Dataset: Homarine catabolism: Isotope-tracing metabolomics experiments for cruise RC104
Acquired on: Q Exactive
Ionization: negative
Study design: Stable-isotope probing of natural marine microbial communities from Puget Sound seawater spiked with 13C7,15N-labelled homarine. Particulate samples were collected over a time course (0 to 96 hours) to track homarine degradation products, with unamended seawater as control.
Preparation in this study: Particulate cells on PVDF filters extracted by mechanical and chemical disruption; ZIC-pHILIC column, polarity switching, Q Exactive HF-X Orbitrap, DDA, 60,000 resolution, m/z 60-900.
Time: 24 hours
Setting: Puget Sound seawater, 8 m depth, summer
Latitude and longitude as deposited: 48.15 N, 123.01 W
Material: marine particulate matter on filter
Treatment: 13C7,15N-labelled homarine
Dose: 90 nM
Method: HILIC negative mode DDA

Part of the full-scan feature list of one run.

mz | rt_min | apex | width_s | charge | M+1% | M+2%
166.0613 | 12.73 | 1.7e4 | 9 | - | - | -
116.0341 | 12.73 | 1.7e4 | 26 | - | - | -
156.0557 | 12.73 | 1.5e4 | 20 | - | - | -
94.9125 | 12.73 | 1.5e4 | 13 | - | - | -
119.0603 | 12.73 | 1.5e4 | 14 | - | - | -
157.0149 | 12.76 | 7.7e4 | 122 | - | - | -
136.0362 | 12.76 | 2.0e4 | 17 | - | - | -
92.9661 | 12.76 | 1.4e4 | 5 | - | - | -
61.0008 | 12.78 | 1.0e5 | 11 | - | - | -
136.0425 | 12.78 | 3.7e4 | 20 | - | - | -
227.9798 | 12.78 | 2.8e4 | 22 | - | - | -
141.9653 | 12.78 | 1.8e4 | 12 | - | - | -
238.9073 | 12.78 | 1.5e4 | 13 | - | - | -
154.0112 | 12.80 | 5.8e4 | 21 | - | - | -
137.0396 | 12.80 | 5.7e4 | 24 | - | - | -
133.0262 | 12.80 | 4.5e4 | 24 | - | - | -
159.8858 | 12.80 | 1.3e4 | 9 | - | - | -
145.0509 | 12.82 | 6.3e4 | 9 | - | - | -
341.1087 | 12.82 | 2.7e4 | 12 | - | - | -
172.0093 | 12.82 | 1.9e4 | 20 | - | - | -
116.0242 | 12.82 | 1.8e4 | 16 | - | - | -
129.9585 | 12.84 | 1.5e4 | 30 | - | - | -
105.9882 | 12.84 | 1.4e4 | 51 | - | - | -
61.1149 | 12.86 | 6.6e4 | 16 | - | - | -
293.9521 | 12.86 | 2.2e4 | 16 | - | - | -
665.2148 | 12.86 | 2.1e4 | 25 | - | - | -
187.9870 | 12.89 | 4.2e4 | 18 | - | - | -
135.0331 | 12.89 | 2.1e4 | 18 | - | - | -
129.0182 | 12.89 | 1.9e4 | 11 | - | - | -
80.9734 | 12.89 | 1.9e4 | 30 | - | - | -
382.8171 | 12.89 | 1.8e4 | 30 | - | - | -
165.0771 | 12.89 | 1.2e4 | 11 | - | - | -
61.0365 | 12.91 | 1.5e4 | 13 | - | - | -
606.0748 | 12.91 | 1.4e4 | 17 | - | - | -
165.0184 | 12.93 | 6.2e4 | 25 | - | - | -
415.1457 | 12.93 | 3.2e4 | 15 | - | - | -
212.1226 | 12.93 | 1.8e4 | 41 | - | - | -
211.2794 | 12.95 | 5.3e4 | 21 | - | - | -
300.0489 | 12.95 | 1.9e4 | 21 | - | - | -
116.8987 | 12.95 | 1.2e4 | 15 | - | - | -
